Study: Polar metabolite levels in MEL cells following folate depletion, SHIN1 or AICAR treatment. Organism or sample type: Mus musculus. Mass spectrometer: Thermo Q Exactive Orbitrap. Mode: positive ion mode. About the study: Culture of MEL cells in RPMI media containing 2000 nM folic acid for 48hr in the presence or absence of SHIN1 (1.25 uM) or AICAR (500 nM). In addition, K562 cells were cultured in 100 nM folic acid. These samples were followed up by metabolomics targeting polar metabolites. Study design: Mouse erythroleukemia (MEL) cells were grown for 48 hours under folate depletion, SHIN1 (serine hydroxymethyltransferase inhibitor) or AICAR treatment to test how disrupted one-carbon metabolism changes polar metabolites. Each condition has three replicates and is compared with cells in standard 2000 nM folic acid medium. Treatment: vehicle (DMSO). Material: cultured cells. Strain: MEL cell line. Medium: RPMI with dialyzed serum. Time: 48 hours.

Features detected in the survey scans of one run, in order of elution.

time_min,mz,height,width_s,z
9.42,88.039,9.4e5,14,-
9.42,74.024,9.4e5,14,-
9.42,141.018,8.3e5,11,-
9.42,134.058,6.5e5,14,-
9.42,298.040,6.5e5,13,1
9.42,133.056,5.9e5,9,-
9.42,157.061,4.0e5,14,-
9.42,129.018,4.0e5,9,-
9.42,265.114,3.9e5,8,-
9.42,287.084,3.5e5,9,-
9.42,323.145,3.5e5,14,-
9.42,258.061,3.4e5,14,1
9.42,383.039,2.8e5,8,-
9.42,493.112,2.5e5,8,-
9.42,246.181,2.4e5,14,-
9.44,268.103,1.5e6,11,1
9.44,389.178,5.7e5,10,1
9.46,177.025,6.3e5,14,-
9.46,171.017,5.3e5,11,-
9.46,440.134,5.2e5,11,1
9.46,194.066,4.0e5,14,-
9.46,176.103,3.1e5,14,-
9.46,205.082,2.9e5,21,-
9.46,342.042,2.8e5,10,1
9.48,361.183,1.2e6,13,1
9.48,473.120,1.2e6,11,1
9.48,420.108,5.0e5,11,1
9.48,255.059,4.8e5,14,-
9.48,329.062,3.7e5,14,-
9.48,304.114,3.6e5,15,1
9.48,365.130,3.4e5,9,1
9.50,251.070,1.4e6,10,1
9.50,192.051,9.2e5,21,-
9.50,228.196,6.5e5,48,-
9.50,231.098,3.9e5,25,-
9.50,133.069,3.1e5,14,-
9.50,112.051,2.5e5,23,-
9.52,441.163,4.9e5,7,1
9.52,322.125,3.8e5,8,-
9.52,260.115,3.0e5,5,1
9.52,336.087,2.9e5,7,-
9.54,239.139,1.6e6,21,1
9.54,263.088,1.5e6,10,1
9.54,339.104,1.3e6,11,1
9.54,188.019,1.2e6,11,-
9.54,180.087,1.1e6,18,-
9.54,292.042,1.0e6,13,1
9.54,172.061,9.4e5,11,-
9.54,174.040,9.3e5,16,-
9.54,87.044,7.4e5,11,-
9.54,321.093,7.0e5,15,1
9.54,134.045,6.9e5,11,-
9.54,144.066,6.6e5,18,-
9.54,306.082,6.4e5,13,-
9.54,249.054,6.0e5,9,-
9.54,334.125,5.4e5,13,1
9.54,215.067,4.2e5,14,-
9.54,294.082,4.2e5,16,-
9.54,308.019,3.7e5,11,1
9.54,293.098,3.6e5,14,-
9.54,305.098,3.1e5,15,-
9.54,248.124,3.0e5,21,-
9.54,280.114,2.9e5,7,-
9.54,213.048,2.7e5,16,-
9.54,323.120,2.7e5,10,-
9.54,221.077,2.6e5,11,-
9.54,235.093,2.5e5,18,-
9.54,142.014,2.5e5,9,-
9.54,200.056,2.4e5,14,-
9.54,210.061,2.4e5,16,-
9.54,285.071,2.4e5,10,-
9.56,338.342,1.3e6,19,-
9.56,361.086,5.3e5,14,-
9.56,365.113,2.6e5,9,1
9.56,264.072,2.5e5,10,-
9.58,191.067,1.5e6,14,-
9.58,229.046,1.3e6,11,-
9.58,86.060,9.8e5,16,-
9.58,231.983,5.4e5,11,-
9.58,245.077,4.3e5,18,-
9.58,159.998,3.5e5,11,-
9.58,226.180,3.3e5,32,-
9.58,272.088,2.8e5,9,-
9.58,265.103,2.6e5,18,-
9.58,227.067,2.4e5,11,-
9.59,267.098,7.6e5,9,-
9.61,185.092,8.1e5,18,-
9.61,203.114,7.4e5,14,-
9.61,190.108,7.1e5,48,-
9.61,361.172,6.3e5,10,1
9.61,217.082,5.5e5,16,-
9.61,238.092,4.8e5,16,-
9.61,219.098,3.9e5,32,-
9.61,247.093,3.5e5,30,-
9.61,152.072,3.2e5,11,-
9.61,167.082,3.0e5,23,-
9.61,186.040,3.0e5,39,-
9.61,339.345,2.8e5,22,-
9.61,163.072,2.7e5,27,-
9.61,308.076,2.4e5,14,-
9.63,276.196,6.2e5,24,-
9.63,290.098,3.9e5,13,1
9.65,384.115,1.6e6,9,1
9.65,110.057,1.4e6,16,-
9.65,177.087,1.1e6,34,-
9.65,229.082,7.7e5,11,-
9.65,228.090,7.4e5,30,-
9.65,179.049,7.3e5,11,-
9.65,273.108,7.0e5,7,1
9.65,338.120,5.9e5,8,-
9.65,194.085,5.2e5,18,-
9.65,150.076,3.9e5,14,-
9.65,233.059,3.2e5,9,-
9.65,320.098,3.1e5,22,-
9.65,391.194,2.9e5,10,-
9.65,175.035,2.8e5,11,-
9.65,395.093,2.5e5,16,1
9.65,143.082,2.4e5,41,-
9.67,352.055,3.1e5,10,1
9.67,519.180,2.8e5,10,1
9.69,333.177,5.0e5,10,1
9.69,399.166,4.3e5,5,-
9.69,79.043,4.0e5,9,-
9.69,130.098,2.4e5,21,-
9.71,391.183,3.0e5,10,1
9.71,253.111,2.4e5,11,-
9.73,250.094,2.0e6,11,1
9.73,238.045,1.4e6,9,-
9.73,346.047,1.3e6,10,1
9.73,492.122,9.3e5,8,1
9.73,246.565,9.0e5,9,-
9.73,198.053,7.0e5,11,-
9.73,192.025,5.6e5,11,-
9.73,129.139,5.1e5,36,-
9.73,234.077,4.6e5,11,-
9.73,315.154,4.3e5,14,-
9.73,320.037,2.5e5,8,-
9.73,203.223,2.4e5,9,-
9.76,170.043,2.0e6,11,-
9.76,131.034,7.6e5,9,-
9.76,148.046,4.7e5,16,-
9.76,130.044,3.6e5,9,-
9.78,513.140,5.2e5,10,1
9.78,491.158,4.8e5,14,1
9.78,421.111,3.9e5,8,-
9.80,317.083,1.2e6,10,1
9.80,425.045,1.0e6,16,1
9.80,171.077,8.6e5,16,-
9.80,399.131,8.3e5,8,-
9.80,85.029,5.6e5,16,-
9.80,333.061,5.3e5,13,1
9.80,480.114,3.1e5,10,-
9.80,392.124,2.5e5,14,-
9.84,184.139,2.0e6,14,-
9.84,149.058,1.9e6,14,-
9.84,148.069,1.5e6,14,-
9.84,136.064,1.5e6,11,-
9.84,184.088,1.3e6,16,-
9.84,148.012,1.2e6,11,-
9.84,148.108,1.1e6,9,-
9.84,184.054,8.9e5,18,-
9.84,211.056,5.1e5,14,-
9.84,131.047,3.9e5,14,-
9.84,500.149,3.0e5,9,1
9.84,371.109,3.0e5,7,-
9.86,353.109,1.2e6,11,1
9.86,366.025,4.4e5,11,1
9.88,98.984,1.0e6,16,-
9.88,264.055,5.6e5,18,-
9.88,582.210,5.3e5,9,-
9.88,353.097,4.5e5,10,1
9.88,427.120,4.1e5,16,-
9.88,265.080,3.2e5,14,-
9.88,375.090,3.1e5,10,-
9.88,288.047,2.8e5,7,-
9.90,389.122,2.0e6,9,-
9.92,222.030,1.5e6,20,-
9.92,184.050,1.2e6,11,-
9.92,86.096,8.8e5,18,-
9.92,184.096,6.1e5,9,-
9.92,378.124,4.8e5,6,-
9.92,410.093,3.7e5,6,1
9.92,369.073,3.5e5,7,-
9.92,297.588,3.4e5,9,-
9.92,383.094,2.6e5,10,-
9.93,370.147,2.4e5,8,-
9.95,395.161,1.9e6,14,1
9.95,263.050,1.0e6,23,-
9.95,345.106,7.8e5,9,1
9.95,336.140,6.0e5,11,1
9.95,304.060,3.0e5,10,1
9.97,263.088,1.3e6,11,-
9.99,88.039,1.7e6,9,-
9.99,116.034,1.2e6,11,-
9.99,398.083,9.5e5,8,1
9.99,560.080,7.1e5,11,-
9.99,306.082,4.3e5,11,-
9.99,175.024,3.8e5,69,-
9.99,284.033,3.7e5,15,-
10.01,358.122,3.6e5,8,1
10.03,270.045,1.3e6,21,-
10.03,340.028,1.2e6,34,1
10.03,166.064,8.5e5,9,-
10.03,262.092,8.3e5,8,1
10.03,184.142,8.1e5,9,-
10.03,274.069,5.0e5,9,-
10.03,74.024,4.6e5,16,-
10.03,147.169,4.1e5,32,-
10.03,360.150,3.9e5,15,1
10.03,271.104,3.4e5,11,-
10.03,219.098,3.4e5,9,-
10.03,269.049,3.3e5,19,-
10.03,152.072,3.3e5,9,-
10.03,365.105,3.3e5,9,-
10.03,435.101,3.1e5,13,-
10.03,154.098,3.1e5,39,-
10.03,184.102,2.6e5,9,-
10.03,357.123,2.6e5,8,-
10.05,324.093,5.5e5,13,1
10.07,188.053,2.0e6,14,-
10.07,166.078,8.2e5,11,-
10.07,158.165,5.5e5,66,-
10.07,371.119,2.8e5,11,-
10.07,166.016,2.5e5,16,-
10.09,339.121,4.3e5,14,1
10.11,511.117,1.1e6,13,1
10.11,450.118,5.7e5,13,1
10.11,175.072,5.4e5,14,-
10.11,291.130,3.5e5,8,-
10.14,277.151,2.1e6,11,1
10.14,166.064,1.1e6,18,-
10.14,361.052,7.4e5,9,1
10.14,450.020,6.1e5,10,1
10.14,166.081,4.8e5,9,-
10.14,468.017,3.0e5,13,1
10.14,287.159,2.9e5,10,-
10.14,121.069,2.5e5,21,-
10.14,130.098,2.4e5,25,-
10.16,450.006,2.4e5,15,1
10.18,489.115,1.6e6,10,1
10.18,310.113,4.0e5,11,1
10.18,491.033,3.3e5,14,1
10.18,273.120,3.2e5,9,-
10.18,249.064,3.0e5,14,-
10.18,192.033,2.6e5,16,-
10.18,258.663,2.4e5,5,2
10.22,259.093,1.6e6,10,1
10.22,773.153,1.5e6,14,1
10.22,167.068,6.8e5,21,-
10.22,315.059,4.1e5,10,-
10.22,215.016,4.0e5,14,-
10.22,377.159,3.9e5,14,-
10.22,262.567,3.3e5,10,-
10.22,192.068,3.1e5,21,-
10.22,574.146,3.1e5,9,-
10.22,184.088,2.6e5,7,-
10.26,630.072,1.8e6,16,1
10.26,422.037,1.5e6,11,1
10.26,625.116,1.4e6,14,1
10.26,405.010,1.4e6,13,1
10.26,205.082,6.3e5,18,-
10.26,652.054,3.6e5,18,-
10.26,348.071,3.3e5,30,-
10.26,396.107,2.9e5,11,1
10.26,232.093,2.9e5,18,-
10.26,325.043,2.4e5,8,-
10.28,302.087,6.8e5,20,-
10.30,615.155,2.2e6,14,1
10.30,144.066,1.0e6,14,-
10.30,168.066,8.4e5,16,-
10.30,112.051,4.9e5,21,-
10.30,292.103,4.7e5,11,-
10.30,217.082,4.4e5,16,-
10.30,164.128,3.8e5,39,-
10.30,126.055,3.8e5,16,-
10.30,224.077,3.3e5,11,-
10.32,274.092,6.1e5,13,1
10.34,184.083,6.4e5,21,-
10.34,282.035,3.5e5,10,-
10.34,256.095,3.1e5,24,-
10.34,205.046,3.0e5,14,-
10.34,144.982,2.7e5,67,-
10.34,228.090,2.5e5,51,-
10.37,235.093,4.7e5,32,-
10.37,231.061,4.6e5,14,-
10.37,215.067,4.3e5,14,-
10.37,233.066,3.9e5,12,-
10.37,356.130,2.6e5,21,1
10.41,191.067,2.0e6,16,-
10.41,276.119,6.6e5,14,1
10.41,201.051,4.9e5,16,-
10.41,307.161,3.5e5,14,-
10.41,275.088,2.9e5,21,-
10.41,258.119,2.5e5,10,-
10.41,239.066,2.4e5,14,-
10.45,241.031,8.4e5,12,-
10.45,213.048,7.8e5,14,-
10.45,155.045,6.4e5,16,-
10.45,216.051,4.3e5,18,-
10.49,146.165,2.2e6,16,1
10.49,127.050,4.0e5,119,-
10.49,271.028,3.3e5,9,-
10.49,292.114,3.2e5,22,-
10.49,868.139,3.0e5,16,1
10.49,233.161,2.8e5,16,-
10.49,129.139,2.7e5,21,-
10.53,113.071,1.8e6,9,-
10.53,234.077,9.1e5,25,-
10.53,190.108,7.5e5,222,-
10.53,185.092,7.5e5,16,-
10.53,165.088,7.0e5,21,-
10.53,257.234,6.1e5,31,1
10.53,187.072,5.5e5,16,-
10.53,129.066,5.3e5,14,-
10.53,157.170,4.4e5,85,-
10.53,137.046,4.4e5,14,-
10.53,219.098,3.8e5,14,-
10.53,411.067,3.7e5,10,1
10.53,143.082,3.5e5,16,-
10.53,232.141,3.5e5,14,-
10.53,86.060,3.3e5,128,-
10.53,441.163,3.3e5,7,-
10.53,173.092,3.3e5,9,-
10.53,207.098,3.3e5,21,-
10.53,249.108,3.2e5,9,-
10.53,203.103,3.0e5,9,-
10.53,176.103,2.9e5,44,-
10.53,193.082,2.8e5,18,-
10.53,221.113,2.8e5,35,-
10.53,280.092,2.7e5,6,-
10.53,164.067,2.6e5,41,-
10.53,171.077,2.6e5,32,-
10.53,146.093,2.5e5,46,-
10.53,111.055,2.5e5,32,-
10.53,201.087,2.5e5,32,-
10.53,175.119,2.5e5,14,-
10.55,349.055,1.4e6,10,1
10.57,492.009,3.0e5,13,1
10.57,330.073,2.5e5,17,-
10.57,227.067,2.5e5,21,-
10.57,475.216,2.4e5,9,1
10.61,260.197,9.5e5,14,1
10.61,298.080,2.5e5,15,-
10.64,221.077,8.4e5,14,-
10.66,296.098,1.7e6,10,1
10.68,262.104,8.5e5,28,-
10.68,150.998,6.4e5,21,-
10.68,268.104,3.4e5,92,-
10.68,204.051,2.9e5,30,-
10.68,186.040,2.8e5,170,-
10.68,365.120,2.6e5,31,-
10.72,338.077,2.2e6,9,1
10.72,201.001,1.4e6,14,-
10.72,187.035,1.4e6,21,-
10.72,196.046,1.1e6,30,-
10.72,257.077,8.6e5,11,1
10.72,243.027,6.2e5,16,-
10.72,128.034,5.6e5,14,-
10.72,248.088,5.5e5,11,-
10.72,329.062,4.3e5,11,1
10.72,283.019,4.1e5,13,1
10.72,222.983,3.9e5,21,-
10.72,174.040,3.8e5,46,-
10.72,143.045,3.8e5,18,-
10.72,207.062,3.3e5,14,-
10.72,131.045,3.3e5,30,-
10.72,244.045,3.0e5,16,-
10.72,220.082,2.8e5,23,-
10.72,192.051,2.7e5,55,-
10.72,169.025,2.7e5,21,-
10.72,231.061,2.6e5,16,-
10.72,201.040,2.5e5,11,-
10.72,236.077,2.5e5,23,-
10.74,344.119,6.3e5,11,1
10.74,349.074,5.3e5,20,1
10.76,104.071,1.6e6,171,-
10.76,223.075,1.5e6,14,-
10.76,357.056,4.8e5,10,1
10.78,294.082,5.7e5,32,-
10.78,527.160,2.7e5,13,1
10.80,245.077,4.4e5,28,-
10.83,203.053,2.1e6,11,-
10.83,413.104,1.2e6,14,1
10.83,418.060,7.3e5,11,1
10.83,264.083,5.9e5,13,2
10.83,254.087,4.0e5,16,-
10.83,185.056,2.5e5,50,-
10.83,500.024,2.4e5,13,-
10.85,285.072,8.1e5,15,1
10.85,361.079,2.7e5,9,1
10.87,210.076,4.1e5,11,-
10.87,244.079,3.0e5,9,-
10.87,359.072,2.6e5,22,1
10.89,299.088,3.6e5,11,1
10.91,345.043,5.1e5,10,1
10.91,265.103,4.9e5,68,-
10.91,226.180,4.5e5,209,-
10.91,198.098,4.2e5,16,-
10.91,172.024,3.4e5,25,-
10.91,266.087,3.3e5,30,-
